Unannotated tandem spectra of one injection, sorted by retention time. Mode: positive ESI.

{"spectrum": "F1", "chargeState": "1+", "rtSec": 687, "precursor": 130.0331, "mz": [84.2260,102.2600,117.1770,118.1890], "rel": [100,24,19,15]}

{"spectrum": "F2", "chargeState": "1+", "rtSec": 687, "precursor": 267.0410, "mz": [169.0681,170.0390,195.1331,197.0580,207.0871,211.1251,221.1110,223.1361,224.0961,225.2570,236.9431,238.1461,239.0651,249.1070], "rel": [8,9,3,2,10,19,8,100,6,5,3,12,24,69]}

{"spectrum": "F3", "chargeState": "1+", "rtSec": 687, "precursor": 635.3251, "mz": [265.0710,309.1500,353.1821,397.3021,415.2691,441.1331,485.3281,503.3541,547.2710,573.4171,591.3260,616.2831,617.2701,618.1301], "rel": [38,39,39,17,19,23,18,17,51,16,100,49,48,15]}

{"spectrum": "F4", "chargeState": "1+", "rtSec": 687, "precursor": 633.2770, "mz": [518.1700,536.2191,566.3071,567.3051,572.2281,573.2471,596.2430,597.2471,604.1871,605.2551,614.2250,615.2330,616.2021,624.4321], "rel": [18,16,57,20,57,14,43,26,13,23,100,70,24,14]}

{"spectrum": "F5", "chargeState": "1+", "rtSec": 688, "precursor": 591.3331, "mz": [177.2280,397.2610,506.2851,507.2491,508.2171,531.0560,536.2510,537.1551,547.2941,554.2491,563.1160,572.2661,573.2211,574.1360], "rel": [9,7,42,21,9,6,14,7,12,19,7,100,61,19]}

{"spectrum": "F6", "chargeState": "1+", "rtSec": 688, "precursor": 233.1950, "mz": [86.1051,120.1281,137.0921,148.0221,149.0671,150.0621,163.0450,165.0461,166.0580,177.0111,178.0811,188.1731,205.1541,206.1081], "rel": [5,17,5,20,55,3,4,95,6,65,4,2,100,7]}

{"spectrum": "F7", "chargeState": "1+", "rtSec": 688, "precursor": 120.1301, "mz": [79.9880,91.0530,92.0830,93.0681,94.1151,103.0921,103.9961], "rel": [3,7,5,83,13,100,11]}

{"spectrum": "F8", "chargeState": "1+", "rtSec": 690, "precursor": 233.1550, "mz": [69.0650,98.1201,120.1251,137.0651,148.0311,149.0841,163.0531,165.0301,166.0491,177.0741,178.0841,204.1491,205.1501,206.1071], "rel": [1,4,6,5,20,56,5,98,2,58,2,5,100,3]}

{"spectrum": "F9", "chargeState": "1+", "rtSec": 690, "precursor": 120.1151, "mz": [93.1060,94.1310,103.0430,104.1750], "rel": [61,19,100,29]}

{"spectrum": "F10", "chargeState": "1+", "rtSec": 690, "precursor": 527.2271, "mz": [259.0871,276.0620,371.1351,372.0951,399.1341,400.0770,452.1601,453.1400,469.5731,470.1800,471.1900,499.2310,509.2010,510.2510], "rel": [1,3,10,1,28,4,5,1,7,100,17,3,5,2]}

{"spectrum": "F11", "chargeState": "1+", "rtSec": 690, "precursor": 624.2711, "mz": [452.1501,453.2341,508.3071,509.2050,510.3391,527.2570,580.2060,587.1670,588.2220,595.2720,596.2040,605.2311,606.2131,607.2640], "rel": [72,22,26,82,33,26,22,22,34,51,26,84,100,53]}

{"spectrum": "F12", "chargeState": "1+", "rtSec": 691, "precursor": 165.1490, "mz": [80.0261,94.0280,108.0841,109.0900,110.0671,120.0791,122.1091,123.0281,136.1001,137.0721,138.0561,147.1091,148.0691], "rel": [17,1,100,12,2,3,2,4,8,62,3,8,13]}

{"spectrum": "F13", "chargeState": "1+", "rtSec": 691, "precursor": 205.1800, "mz": [98.1261,120.0591,121.1231,132.0851,135.0941,137.1340,149.0810,150.0591,160.0901,163.0771,176.1711,177.1341,178.0950,188.0851], "rel": [12,5,6,8,4,10,100,8,5,8,35,13,10,12]}

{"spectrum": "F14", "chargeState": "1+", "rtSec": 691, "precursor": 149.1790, "mz": [67.9841,80.0901,94.0151,104.0651,106.0471,108.0911,109.1100,120.0311,121.0931,122.0601,131.1651,132.0541,133.1011,134.1141], "rel": [4,1,5,5,2,24,1,100,65,16,1,86,3,1]}

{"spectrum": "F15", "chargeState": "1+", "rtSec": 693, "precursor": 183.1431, "mz": [70.0001,127.0941,128.1121,138.1471,139.0551,155.1411,156.1191], "rel": [5,15,2,100,6,98,6]}

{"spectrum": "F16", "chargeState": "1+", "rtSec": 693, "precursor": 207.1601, "mz": [69.9330,86.9841,120.0920,121.0371,144.0980,162.0871,163.1121,177.0731,178.9861,189.0251,190.0721], "rel": [2,32,100,2,7,64,3,2,1,2,3]}

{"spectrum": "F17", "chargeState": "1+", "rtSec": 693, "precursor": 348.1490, "mz": [235.0841,235.8721,289.1141,301.0701,302.1620,303.1701,304.1341,318.0370,319.0781,320.1471,321.0050,329.1350,330.1811,331.2791], "rel": [100,4,5,3,7,59,5,3,12,20,10,13,15,5]}

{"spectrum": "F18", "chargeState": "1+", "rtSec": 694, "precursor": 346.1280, "mz": [237.0480,259.0010,261.0970,261.9041,278.2581,297.1411,299.1100,300.0611,302.2241,317.2201,318.2761,327.2731,328.1571,329.1411], "rel": [7,5,100,8,5,6,5,12,9,6,5,5,13,47]}

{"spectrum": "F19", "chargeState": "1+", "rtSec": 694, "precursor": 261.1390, "mz": [107.0740,146.0400,147.1691,155.0421,163.1211,164.0580,174.0011,191.0901,192.0950,205.0921,219.0811,220.0951,233.1901,234.0721], "rel": [2,7,2,2,12,2,4,100,8,7,67,7,10,3]}

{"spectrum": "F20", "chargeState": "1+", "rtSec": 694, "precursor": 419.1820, "mz": [247.1281,263.0721,275.0621,291.0981,292.1141,293.1011,308.1281,309.1131,373.1871,374.1681,375.1360,401.1410,402.1350,402.9321], "rel": [13,6,19,36,7,4,14,7,26,17,4,100,33,3]}

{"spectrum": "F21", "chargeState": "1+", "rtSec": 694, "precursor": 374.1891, "mz": [263.1111,264.1211,275.0410,290.1140,291.0781,292.0320,293.0591,309.1151,310.1941,328.2130,329.1411,356.0811,357.1351,358.1060], "rel": [11,2,2,22,100,19,2,10,2,8,5,29,14,2]}

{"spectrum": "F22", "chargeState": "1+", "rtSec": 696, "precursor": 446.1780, "mz": [188.0791,290.1550,299.0861,318.1471,319.0790,333.1360,361.0930,375.1671,401.1690,417.5031,418.2070,419.1671,428.2251,429.1830], "rel": [20,4,7,10,2,3,1,4,6,2,100,22,20,5]}

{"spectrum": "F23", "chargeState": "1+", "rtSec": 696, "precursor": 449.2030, "mz": [143.1711,171.1011,279.2071,280.1970,290.1091,318.1230,319.1081,336.1651,337.1741,403.2601,404.2620,420.2041,431.1861,432.2810], "rel": [4,24,86,15,6,100,22,13,4,17,3,5,23,4]}

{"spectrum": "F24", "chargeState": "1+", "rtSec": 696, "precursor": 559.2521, "mz": [318.1941,335.2601,403.1721,431.1651,446.1360,447.1490,488.2021,514.2520,515.0721,531.2770,532.2820,540.2081,541.2001,542.2001], "rel": [9,5,6,17,19,8,6,21,7,100,39,9,34,19]}

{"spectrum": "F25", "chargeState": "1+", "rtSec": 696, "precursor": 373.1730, "mz": [143.1031,171.1181,172.0481,203.1400,204.0031,256.1660,260.0561,284.2310,285.2121,302.1200,303.0571,327.1781,355.2041,356.0101], "rel": [6,34,3,26,5,9,8,100,10,4,2,5,14,2]}

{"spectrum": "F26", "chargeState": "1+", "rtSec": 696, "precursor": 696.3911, "mz": [284.1591,452.2990,480.3101,526.2450,527.1821,537.3641,565.2740,566.2371,583.2130,621.4400,668.3320,669.3011,678.2990,679.3571], "rel": [11,14,10,27,11,14,62,18,21,13,100,28,99,34]}

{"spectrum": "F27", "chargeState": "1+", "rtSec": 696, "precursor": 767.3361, "mz": [565.2791,566.2571,640.1191,654.2010,668.2480,722.2770,730.1490,731.2830,732.2541,739.3770,740.3560,748.2190,749.2401,750.2750], "rel": [100,30,17,36,20,37,30,19,25,27,44,43,83,89]}

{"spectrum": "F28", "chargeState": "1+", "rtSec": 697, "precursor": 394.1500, "mz": [209.0451,237.0651,238.0141,255.0171,280.0811,333.1001,348.1681,349.1411,351.1141,352.1081,365.1551,366.1140,375.1111,376.2621], "rel": [12,63,11,13,10,9,9,9,100,21,15,10,56,32]}

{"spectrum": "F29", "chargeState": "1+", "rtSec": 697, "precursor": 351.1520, "mz": [209.0561,210.0731,227.1061,237.0851,238.0671,254.1171,255.0661,256.0240,305.1761,306.1220,307.0871,308.1660,333.1421,334.1701], "rel": [13,2,2,89,14,12,13,2,100,36,9,3,30,8]}

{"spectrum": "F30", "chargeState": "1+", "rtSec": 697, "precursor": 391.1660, "mz": [233.0930,261.1131,278.1081,297.2141,300.0941,343.1221,344.0531,345.1461,346.1430,346.9730,363.1771,364.1601,373.1441,374.1341], "rel": [19,10,8,11,9,87,18,100,27,10,51,28,58,33]}

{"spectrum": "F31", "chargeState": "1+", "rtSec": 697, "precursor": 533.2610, "mz": [402.1701,417.0091,418.1210,420.1800,436.2431,464.1511,498.1470,504.1380,505.2361,506.1841,514.2870,515.2451,516.1830,517.2110], "rel": [11,12,15,13,16,35,15,17,100,53,23,76,73,12]}

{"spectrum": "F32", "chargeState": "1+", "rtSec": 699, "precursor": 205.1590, "mz": [94.0721,98.1101,120.1171,122.0731,146.1261,149.0520,160.1251,163.1070,170.1171,176.1401,177.1211,178.1790,187.2011,188.1620], "rel": [17,32,54,24,67,100,21,36,40,25,45,19,46,87]}

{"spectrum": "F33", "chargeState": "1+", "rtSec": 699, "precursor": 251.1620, "mz": [82.0491,94.1101,139.0751,140.1191,151.0630,165.0510,177.0880,195.0901,205.1501,206.1020,222.0611,224.1720,233.1201,234.1180], "rel": [3,17,37,2,7,5,2,12,100,15,2,2,16,4]}

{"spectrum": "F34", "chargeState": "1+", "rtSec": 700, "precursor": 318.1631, "mz": [120.1411,121.1580,143.0951,171.0471,172.1141,205.0560,273.1400,274.1530,289.1351,290.1411,291.1311], "rel": [35,2,6,100,5,1,13,1,2,22,3]}

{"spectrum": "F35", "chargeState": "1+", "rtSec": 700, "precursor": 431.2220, "mz": [318.1570,333.1330,343.0710,346.1601,384.2041,385.1740,386.0400,387.1721,401.1511,403.1750,404.1851,412.2411,413.1351,414.1581], "rel": [57,8,10,34,24,18,15,13,11,100,20,13,46,26]}

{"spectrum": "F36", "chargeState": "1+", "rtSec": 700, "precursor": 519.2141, "mz": [309.1660,357.2021,402.0970,422.1541,446.2061,450.2471,473.2131,474.1901,483.2021,491.2331,492.1671,500.1111,501.2161,502.1451], "rel": [13,12,12,20,8,16,10,8,8,100,22,8,47,20]}

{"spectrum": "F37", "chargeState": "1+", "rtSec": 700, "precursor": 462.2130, "mz": [291.1471,292.1261,348.0480,362.1280,365.1680,377.1721,393.2261,394.1481,405.1811,416.2100,433.1900,434.2460,435.1660,444.1611], "rel": [100,18,8,10,20,18,31,9,8,18,8,65,26,10]}

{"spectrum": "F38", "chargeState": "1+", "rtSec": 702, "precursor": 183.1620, "mz": [70.0341,86.0720,127.1171,138.1671,139.1831,155.1621,156.0851], "rel": [4,3,15,94,4,100,6]}

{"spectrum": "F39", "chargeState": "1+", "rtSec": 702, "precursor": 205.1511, "mz": [98.1211,120.0881,121.0741,122.0931,146.1470,149.0701,160.0871,162.1101,163.0941,170.1081,176.1921,177.1351,187.1290,188.0811], "rel": [32,54,18,32,67,100,26,25,45,48,22,55,56,99]}

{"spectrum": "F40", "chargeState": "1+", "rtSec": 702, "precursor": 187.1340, "mz": [69.0151,85.0190,117.1431,130.0391,131.1121,132.0721,142.0461,144.1131,145.0771,146.0421,158.0471,159.0201,160.1191,170.0771], "rel": [2,3,5,5,9,4,7,100,14,10,7,5,6,11]}

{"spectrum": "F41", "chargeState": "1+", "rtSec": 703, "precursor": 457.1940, "mz": [313.1820,341.1190,391.1571,392.1131,410.1381,421.1470,422.1500,429.1931,430.2101,438.0831,439.1441,440.1421], "rel": [6,1,30,6,1,5,1,2,1,5,100,13]}

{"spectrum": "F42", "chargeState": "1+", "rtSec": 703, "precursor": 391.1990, "mz": [128.0911,129.1650,130.0691,143.1221,153.1250,171.0871,171.9910,175.0771,198.1051,199.0511,244.0881,245.0511,345.1880,346.1261], "rel": [7,3,3,11,4,22,3,10,55,19,100,24,99,44]}

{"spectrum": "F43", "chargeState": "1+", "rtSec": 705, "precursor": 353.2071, "mz": [170.0450,184.0550,210.7820,240.1061,252.2120,259.2370,268.0621,282.1310,296.2000,306.2340,307.1750,308.1110,334.1420,335.1350], "rel": [6,5,4,63,3,3,100,6,3,4,10,7,13,15]}

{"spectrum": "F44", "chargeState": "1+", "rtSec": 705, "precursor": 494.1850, "mz": [363.2501,380.2310,381.2551,419.1411,420.8181,449.0951,450.2861,463.1171,465.2791,466.2541,467.1741,475.1951,476.1680,477.2610], "rel": [19,25,35,15,15,28,13,16,39,39,16,73,100,26]}

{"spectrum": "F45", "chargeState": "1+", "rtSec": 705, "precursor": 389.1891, "mz": [171.1211,177.1160,185.1230,205.1061,237.1491,242.1651,276.1261,294.1691,318.1901,319.1140,360.4271,361.1391,362.1330,371.1400], "rel": [4,6,10,11,5,7,19,12,100,13,3,72,11,6]}

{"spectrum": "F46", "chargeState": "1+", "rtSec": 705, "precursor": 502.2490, "mz": [279.1790,318.1501,344.1550,355.1400,389.1731,417.2010,431.2141,457.1920,459.1750,474.2681,475.1931,483.2350,484.2090,485.1171], "rel": [21,35,16,20,23,17,46,33,100,85,15,20,52,18]}

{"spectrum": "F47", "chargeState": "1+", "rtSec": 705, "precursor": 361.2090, "mz": [132.1101,177.1271,177.9981,188.1240,197.1011,242.1131,259.1211,260.1100,287.1230,288.0280,318.1730,343.2081,344.1820,345.1931], "rel": [5,49,4,4,8,7,13,5,100,16,9,13,33,7]}

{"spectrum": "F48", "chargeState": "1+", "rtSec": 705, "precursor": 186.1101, "mz": [115.0200,131.0690,141.0791,143.0511,144.1321,145.1271,158.1041,159.0151,168.0651,169.0581,170.0221,171.0621], "rel": [1,1,5,28,5,2,100,13,3,14,2,2]}

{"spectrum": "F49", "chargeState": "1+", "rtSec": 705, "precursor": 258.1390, "mz": [186.1401,187.1000,198.0821,199.1171,200.1631,212.1201,213.1251,222.0591,228.0951,230.1421,231.0710,239.0971,240.1331,241.0721], "rel": [31,5,8,9,7,100,11,8,10,12,5,4,53,8]}

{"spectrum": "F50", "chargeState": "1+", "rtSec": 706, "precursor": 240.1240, "mz": [160.0971,167.0440,172.0990,173.1241,184.1481,194.0901,197.1441,198.0491,211.1640,212.1481,213.0891,222.1531,223.1401,225.0531], "rel": [9,3,22,4,9,5,5,7,6,100,20,23,10,3]}

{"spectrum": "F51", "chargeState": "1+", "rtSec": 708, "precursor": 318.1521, "mz": [177.0101,204.0361,205.1351,206.1741,271.0811,273.1960,274.1411,274.9601,289.1471,290.1891,291.1551,299.0881,300.0451,300.9881], "rel": [4,3,83,3,2,100,6,2,10,12,2,1,3,2]}

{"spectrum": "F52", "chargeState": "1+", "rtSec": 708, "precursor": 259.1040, "mz": [187.1091,187.9141,189.0171,199.0400,200.1301,212.1571,213.1321,215.2701,217.1040,223.2081,231.1321,232.0670,241.0321,241.9911], "rel": [23,8,6,8,9,11,77,8,7,6,100,14,57,15]}

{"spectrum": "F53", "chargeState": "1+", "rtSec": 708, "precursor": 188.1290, "mz": [91.0321,118.9601,127.0931,128.0711,132.1301,142.0700,143.9720,146.0361,147.0810,159.0371,160.0591,161.1141,170.1741,172.2101], "rel": [26,8,11,14,12,19,11,100,11,24,62,13,14,15]}

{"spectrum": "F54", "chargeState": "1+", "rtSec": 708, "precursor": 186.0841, "mz": [105.1400,108.0280,129.0860,131.0560,138.0300,143.1381,145.0590,156.9981,158.0591,158.9440,168.1060,169.0520,171.1651,181.8971], "rel": [23,75,12,16,11,46,10,13,100,15,26,29,10,9]}

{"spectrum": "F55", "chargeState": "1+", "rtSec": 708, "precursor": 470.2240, "mz": [326.0500,339.1861,353.1901,354.1931,356.1180,398.3841,399.1501,400.1051,441.2041,442.1710,443.1100,451.1060,452.1190,453.1660], "rel": [3,3,4,3,5,5,100,20,4,6,3,7,13,8]}

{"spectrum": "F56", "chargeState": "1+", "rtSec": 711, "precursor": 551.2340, "mz": [389.0821,408.1310,419.1660,435.2520,484.2270,506.1511,507.1161,522.2430,523.2031,524.1411,532.2241,533.2391,534.2751,536.3881], "rel": [16,15,19,20,16,29,22,45,40,59,71,100,41,16]}

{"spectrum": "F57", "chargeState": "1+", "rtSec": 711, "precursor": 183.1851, "mz": [70.0791,86.1141,127.0541,138.1441,139.1441,155.1841,156.0910], "rel": [4,2,15,96,7,100,9]}

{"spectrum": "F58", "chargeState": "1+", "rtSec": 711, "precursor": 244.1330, "mz": [172.0901,173.0800,174.0401,188.0501,198.0411,199.0871,200.0791,200.9321,216.1111,217.1301,226.0920,227.1110], "rel": [11,8,4,1,9,100,23,3,46,4,3,2]}

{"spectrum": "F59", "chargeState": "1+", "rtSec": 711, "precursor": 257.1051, "mz": [171.9690,186.1141,187.0700,210.1360,213.0071,214.1211,215.1660,228.1100,228.8690,238.1221,240.2121,241.0440], "rel": [2,58,6,2,3,100,17,2,1,2,6,2]}

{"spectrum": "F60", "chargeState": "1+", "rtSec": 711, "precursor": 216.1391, "mz": [72.0110,100.1090,117.0810,128.0020,152.1571,170.0950,170.9540,171.9311,173.1701,180.1120,188.2030,189.1111,198.1540,198.9420], "rel": [56,10,10,32,12,24,11,16,61,34,100,15,35,13]}

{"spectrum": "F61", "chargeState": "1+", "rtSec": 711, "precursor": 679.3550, "mz": [221.1240,265.0531,309.2821,353.2530,397.2561,441.3091,459.2641,485.2771,529.3160,591.3130,635.3060,650.3821,660.3080,661.2720], "rel": [21,33,35,35,24,22,21,23,21,52,100,27,43,57]}

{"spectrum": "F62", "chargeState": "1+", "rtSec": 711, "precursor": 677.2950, "mz": [562.2021,603.2430,616.1810,623.3541,631.2801,632.2941,640.3180,641.1650,648.1200,649.2731,650.2720,658.2731,659.1901,660.2200], "rel": [15,17,14,22,20,20,17,28,18,19,15,84,100,47]}

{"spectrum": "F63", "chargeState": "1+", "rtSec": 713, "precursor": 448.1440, "mz": [291.0790,291.9771,308.1390,309.0620,334.0881,378.1441,387.1341,402.1380,405.1411,406.1120,419.1551,429.1540,430.0950,431.1010], "rel": [20,8,6,8,14,21,9,6,51,12,7,100,75,13]}

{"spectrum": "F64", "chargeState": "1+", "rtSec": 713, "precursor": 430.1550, "mz": [275.0851,290.1300,291.1371,292.1580,316.0950,333.1561,384.1750,385.1190,388.1141,389.0480,402.1411,403.2301,411.1900,412.1720], "rel": [21,47,23,29,24,21,36,33,100,25,90,24,32,53]}

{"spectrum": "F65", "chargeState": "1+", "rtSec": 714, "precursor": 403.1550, "mz": [246.1531,247.1231,300.1960,306.0370,328.1391,356.1960,358.1320,373.3000,374.2081,375.1620,376.1001,384.1860,385.1981,386.1850], "rel": [100,12,28,10,23,9,8,15,21,49,9,20,28,16]}

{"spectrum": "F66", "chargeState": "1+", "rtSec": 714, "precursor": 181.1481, "mz": [68.0280,70.0721,96.0661,97.0230,113.1211,125.1100,136.0671,138.0880,139.1211,140.0150,153.1251,154.0021,164.1421,165.1420], "rel": [3,11,52,4,12,12,10,7,31,4,100,8,19,3]}

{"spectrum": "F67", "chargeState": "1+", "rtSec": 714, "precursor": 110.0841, "mz": [82.0281,83.0421], "rel": [26,100]}

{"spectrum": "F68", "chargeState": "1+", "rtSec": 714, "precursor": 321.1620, "mz": [100.1180,128.1321,129.0211,166.1341,208.1500,213.0610,247.2451,257.2241,275.1230,276.1801,285.2320,303.2121,304.1701,312.3200], "rel": [4,100,7,3,31,1,2,4,99,18,4,94,11,1]}

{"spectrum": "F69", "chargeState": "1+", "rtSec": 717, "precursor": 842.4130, "mz": [601.3140,627.3741,672.3531,711.3160,714.3411,715.3621,729.3331,730.3701,740.3600,797.3720,814.4041,815.4131,824.4510,825.4110], "rel": [6,7,4,6,11,5,12,4,4,7,30,13,100,36]}

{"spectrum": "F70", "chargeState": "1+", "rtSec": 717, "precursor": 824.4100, "mz": [490.3000,506.2551,566.2910,609.2081,610.2640,637.3340,696.3071,711.3450,712.3231,753.3781,796.4130,797.3810,806.4131,807.3760], "rel": [34,78,56,38,30,55,27,52,25,42,94,59,100,37]}

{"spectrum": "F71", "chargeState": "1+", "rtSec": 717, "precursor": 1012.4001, "mz": [583.5350,711.4261,772.4850,824.4020,825.3730,923.0430,937.3190,941.4310,975.4081,976.3340,977.2661,993.3141,994.3231,995.2630], "rel": [13,10,10,24,8,8,10,9,12,18,13,30,100,34]}

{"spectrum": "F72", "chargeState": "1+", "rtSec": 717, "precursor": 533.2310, "mz": [371.1731,419.1891,437.1711,477.2811,487.1641,488.1741,497.1631,498.1941,504.2851,505.2591,506.2050,514.2811,515.2520,516.2930], "rel": [14,58,24,14,15,15,14,15,19,100,27,37,69,46]}

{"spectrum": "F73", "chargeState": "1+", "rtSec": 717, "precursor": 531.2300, "mz": [291.0820,388.1100,400.0171,417.2461,465.1000,484.2050,485.1411,486.1431,487.2121,495.2230,503.2821,504.2371,513.1600,514.1970], "rel": [30,40,22,20,21,22,28,34,26,24,22,33,69,100]}

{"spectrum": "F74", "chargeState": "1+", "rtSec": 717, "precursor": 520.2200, "mz": [375.1060,405.1481,424.1630,454.2520,455.2771,484.2020,485.1281,491.2360,492.2021,493.2501,501.1461,502.2271,503.2491,504.0591], "rel": [5,10,5,100,5,23,5,6,9,12,15,23,9,7]}

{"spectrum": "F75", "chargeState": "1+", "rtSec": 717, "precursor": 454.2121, "mz": [308.0690,311.2261,312.1821,339.1790,340.1060,341.1701,357.1811,437.2480,444.9691,446.9521], "rel": [1,15,6,100,23,1,1,1,1,1]}

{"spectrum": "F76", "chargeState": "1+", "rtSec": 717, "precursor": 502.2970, "mz": [351.2740,359.2020,369.2151,387.1050,438.0600,446.2201,454.2001,456.0551,466.2410,473.9661,483.1390,484.1490,485.0391,488.4071], "rel": [23,16,34,30,16,26,84,25,33,17,35,100,49,58]}

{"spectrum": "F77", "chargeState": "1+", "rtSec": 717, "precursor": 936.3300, "mz": [454.1750,483.2820,789.3060,821.2961,838.3230,839.3040,840.3311,865.3000,900.3721,908.3591,909.3100,917.4641,918.3270,919.2960], "rel": [25,17,14,14,22,29,13,13,29,90,30,36,100,58]}

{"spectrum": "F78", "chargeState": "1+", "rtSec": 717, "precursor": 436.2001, "mz": [167.0611,268.1060,291.0590,311.1470,339.1421,340.1750,348.0911,365.1731,391.0681,408.1670,409.2030,418.0970,419.0860,420.0591], "rel": [25,26,20,24,100,15,67,19,32,67,16,16,59,18]}

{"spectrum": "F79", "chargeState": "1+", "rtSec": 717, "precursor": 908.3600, "mz": [408.1611,501.1380,596.1990,709.1851,768.3151,810.3051,822.2551,839.3611,840.3701,879.1241,881.4040,889.4941,890.2790,891.3200], "rel": [4,4,5,4,5,3,4,100,19,3,3,4,23,15]}

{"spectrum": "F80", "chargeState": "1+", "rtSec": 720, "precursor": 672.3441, "mz": [318.1130,403.2281,431.1700,457.2131,502.2931,559.1951,560.2770,601.2731,602.3331,627.3121,644.3171,645.3220,654.3400,655.3311], "rel": [4,4,7,6,6,21,4,10,4,5,55,11,100,21]}

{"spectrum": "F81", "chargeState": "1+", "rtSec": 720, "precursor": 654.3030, "mz": [377.1441,396.3221,449.1391,467.1991,496.2831,506.1870,507.2271,535.2761,609.3271,611.2471,625.3470,626.3210,636.3420,637.3771], "rel": [34,54,57,58,34,59,42,29,27,21,24,100,57,56]}

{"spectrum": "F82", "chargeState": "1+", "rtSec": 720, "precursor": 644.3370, "mz": [335.2271,429.2830,457.2780,514.2800,515.3070,542.2681,559.2610,570.3210,571.3091,573.2590,599.3800,601.3580,627.3550,628.3190], "rel": [16,12,41,48,9,12,29,98,27,18,19,54,100,22]}

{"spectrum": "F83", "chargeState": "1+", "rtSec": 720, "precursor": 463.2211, "mz": [298.1100,316.1591,348.2151,357.1470,390.2000,417.1700,418.2021,434.1541,435.1820,436.1551,444.1541,445.1701,446.1681,447.1031], "rel": [17,15,22,48,22,32,22,24,45,14,17,100,67,15]}

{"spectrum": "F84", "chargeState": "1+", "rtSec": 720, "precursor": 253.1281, "mz": [120.1001,166.1281,167.0780,197.0940,207.1011,208.1831,235.0951,236.1131], "rel": [4,100,7,3,43,7,21,1]}

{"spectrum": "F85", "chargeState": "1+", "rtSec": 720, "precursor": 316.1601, "mz": [183.1991,201.0371,229.1041,230.1041,231.1281,255.1771,270.1601,271.0710,272.0601,288.2010,289.1110,298.0961,299.1440,300.1781], "rel": [4,12,100,13,6,7,40,63,11,61,8,96,54,8]}

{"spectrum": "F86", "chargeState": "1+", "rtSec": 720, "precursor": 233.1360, "mz": [86.0701,120.0371,133.0971,161.0981,170.0821,173.0711,174.0661,187.1001,188.1680,203.0511,204.1321,205.0960,214.2091,215.0640], "rel": [5,9,2,2,3,100,3,2,3,10,6,5,2,14]}

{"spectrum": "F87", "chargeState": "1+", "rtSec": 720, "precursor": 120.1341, "mz": [90.9990,92.0040,93.0441,103.0550,103.9030,113.0410,115.0050], "rel": [6,9,100,98,10,7,33]}

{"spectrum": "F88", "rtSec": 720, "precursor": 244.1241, "mz": [120.1061,170.1421,172.0641,188.0520,197.1201,198.1090,200.1181,201.0991,202.0641,215.1030,216.1310,217.0691,225.1591,226.0871], "rel": [12,15,38,17,12,32,32,17,12,47,100,11,13,41]}

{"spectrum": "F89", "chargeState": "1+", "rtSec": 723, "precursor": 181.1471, "mz": [68.0081,70.0301,86.1101,96.0651,97.0171,113.0441,124.1531,125.0691,136.1311,138.0111,139.0861,153.1291,154.0811,164.0191], "rel": [5,10,47,8,2,10,3,3,11,3,13,100,5,5]}

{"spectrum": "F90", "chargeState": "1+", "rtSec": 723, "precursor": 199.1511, "mz": [68.0210,86.0951,136.1231,137.0781,143.0891,153.1320,154.1001,157.0771,169.1031,170.0801,171.1721,172.1320,181.1261,181.9980], "rel": [3,100,53,3,13,36,23,4,2,6,34,8,15,9]}

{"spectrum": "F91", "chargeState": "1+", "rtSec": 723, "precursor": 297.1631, "mz": [130.0511,179.1500,184.0611,186.1181,198.1661,212.0560,213.1580,229.0590,230.0341,241.2111,251.1301,269.2031,279.1411,280.0981], "rel": [6,6,31,100,7,30,12,42,14,6,7,67,26,10]}

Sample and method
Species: Trichophyton erinacei
Instrument: Orbitrap Fusion
Extract: HP-20 resin, acetone eluate
Medium: Sabouraud dextrose broth
Material: culture broth extract
Strain: IMI 101051
Dataset: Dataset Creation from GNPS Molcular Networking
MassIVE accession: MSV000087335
